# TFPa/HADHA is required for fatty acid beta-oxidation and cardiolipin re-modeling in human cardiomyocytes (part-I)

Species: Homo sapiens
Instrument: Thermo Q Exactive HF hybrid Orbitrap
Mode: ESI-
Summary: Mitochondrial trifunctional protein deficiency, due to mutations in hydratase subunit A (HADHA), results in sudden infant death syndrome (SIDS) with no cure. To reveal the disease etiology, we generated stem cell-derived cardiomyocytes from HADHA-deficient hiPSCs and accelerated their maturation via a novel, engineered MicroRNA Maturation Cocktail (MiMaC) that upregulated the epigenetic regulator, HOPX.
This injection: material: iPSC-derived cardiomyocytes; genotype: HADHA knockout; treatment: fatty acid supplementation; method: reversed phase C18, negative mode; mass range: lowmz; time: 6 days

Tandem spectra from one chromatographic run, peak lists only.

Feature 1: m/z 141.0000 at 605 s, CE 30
m/z 114.0351: 1.000; 132.9405: 0.913; 91.0803: 0.889; 85.9496: 0.859; 76.0300: 0.857; 79.9999: 0.852; 88.8899: 0.803

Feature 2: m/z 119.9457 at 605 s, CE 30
m/z 86.9282: 1.000

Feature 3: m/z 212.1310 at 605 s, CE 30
m/z 148.1121: 1.000; 146.0965: 0.500; 92.0492: 0.325; 141.0005: 0.289; 136.0426: 0.245; 156.0113: 0.215

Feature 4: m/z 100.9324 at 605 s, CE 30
m/z 100.9324: 1.000; 99.9246: 0.653

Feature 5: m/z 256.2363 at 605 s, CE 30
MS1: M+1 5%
m/z 256.2363: 1.000; 184.0428: 0.174; 166.0320: 0.037; 164.1480: 0.006; 201.9554: 0.006

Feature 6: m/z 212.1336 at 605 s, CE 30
m/z 148.1122: 1.000; 146.0965: 0.466; 141.0004: 0.302; 92.0493: 0.291; 156.0115: 0.199; 136.0427: 0.197

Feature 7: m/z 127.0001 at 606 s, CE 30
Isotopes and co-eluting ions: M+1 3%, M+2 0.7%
m/z 99.0764: 1.000; 84.9890: 0.978

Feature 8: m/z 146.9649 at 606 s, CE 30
m/z 88.8549: 1.000; 96.6334: 0.997; 82.8963: 0.994; 125.0631: 0.973; 144.6932: 0.943; 95.2635: 0.820

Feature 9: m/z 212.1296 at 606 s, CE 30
m/z 148.1121: 1.000; 146.0964: 0.421; 141.0004: 0.296; 92.0493: 0.281; 136.0425: 0.257; 156.0115: 0.225

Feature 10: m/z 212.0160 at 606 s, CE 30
m/z 148.1121: 1.000; 146.0965: 0.449; 141.0004: 0.276; 92.0493: 0.275; 136.0427: 0.199; 156.0115: 0.175

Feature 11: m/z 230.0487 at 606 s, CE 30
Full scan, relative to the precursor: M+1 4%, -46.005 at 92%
m/z 184.0432: 1.000; 217.9871: 0.877; 161.2306: 0.482; 218.0099: 0.467; 212.6864: 0.451; 105.5333: 0.433; 94.3277: 0.394

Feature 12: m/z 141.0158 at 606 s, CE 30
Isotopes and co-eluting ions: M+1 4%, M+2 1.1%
m/z 125.7713: 1.000; 75.7575: 0.998; 121.4634: 0.996; 97.0616: 0.905

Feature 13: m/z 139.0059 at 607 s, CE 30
m/z 96.9588: 1.000; 139.0058: 0.338; 95.9312: 0.045; 98.5886: 0.045; 112.6463: 0.040; 113.7009: 0.035

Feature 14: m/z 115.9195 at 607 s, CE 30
m/z 115.9195: 1.000; 89.0133: 0.232; 99.9245: 0.177; 102.1090: 0.052

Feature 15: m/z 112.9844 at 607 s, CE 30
m/z 88.9874: 1.000; 99.0609: 0.938; 81.0692: 0.891; 73.0588: 0.883; 85.9119: 0.846; 80.1093: 0.846; 91.1233: 0.835; 103.8887: 0.827; 83.0242: 0.821; 95.9238: 0.809; 82.9113: 0.763

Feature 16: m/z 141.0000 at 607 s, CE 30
m/z 99.1936: 1.000; 95.1039: 0.893; 76.4826: 0.883

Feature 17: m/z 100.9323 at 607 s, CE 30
m/z 100.9323: 1.000; 83.9298: 0.005; 96.9162: 0.005

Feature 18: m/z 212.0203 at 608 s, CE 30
m/z 148.1121: 1.000; 146.0965: 0.451; 141.0004: 0.329; 92.0493: 0.280; 156.0115: 0.185; 136.0425: 0.183

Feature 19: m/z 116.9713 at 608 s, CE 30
m/z 99.9246: 1.000; 90.0084: 0.071; 76.9478: 0.038

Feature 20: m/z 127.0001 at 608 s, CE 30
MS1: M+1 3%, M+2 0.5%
m/z 88.5164: 1.000; 75.0348: 0.936; 83.6811: 0.882; 89.8132: 0.866

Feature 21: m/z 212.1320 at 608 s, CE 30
m/z 148.1122: 1.000; 146.0965: 0.521; 141.0005: 0.329; 92.0494: 0.292; 136.0424: 0.217; 156.0115: 0.204

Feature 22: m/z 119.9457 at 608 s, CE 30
m/z 120.0553: 1.000; 120.0193: 0.103; 119.9627: 0.075

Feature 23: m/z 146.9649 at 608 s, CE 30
m/z 71.3809: 1.000; 99.6735: 0.890; 143.8894: 0.837; 84.1674: 0.724

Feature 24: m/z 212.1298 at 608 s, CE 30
m/z 148.1121: 1.000; 146.0966: 0.432; 141.0004: 0.334; 92.0492: 0.296; 136.0425: 0.215; 156.0113: 0.208

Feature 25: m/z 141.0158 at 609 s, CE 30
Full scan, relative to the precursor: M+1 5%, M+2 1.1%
m/z 87.3009: 1.000; 136.4789: 0.998

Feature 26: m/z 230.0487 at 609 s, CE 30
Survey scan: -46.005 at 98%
m/z 217.5807: 1.000; 184.0438: 0.554; 107.6057: 0.313; 90.1831: 0.294; 71.8585: 0.288; 71.2534: 0.262; 207.9928: 0.259; 78.9221: 0.257; 166.7339: 0.256

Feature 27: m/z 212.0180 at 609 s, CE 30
m/z 148.1122: 1.000; 146.0965: 0.486; 141.0004: 0.297; 92.0493: 0.262; 136.0425: 0.229; 156.0116: 0.205; 134.0271: 0.059

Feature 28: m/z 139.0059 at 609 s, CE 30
m/z 96.9589: 1.000; 139.0059: 0.350; 79.6910: 0.042

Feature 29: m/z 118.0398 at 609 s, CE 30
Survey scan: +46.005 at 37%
m/z 118.0397: 1.000; 91.0288: 0.221; 100.9246: 0.184

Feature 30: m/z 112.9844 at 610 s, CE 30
m/z 86.2031: 1.000
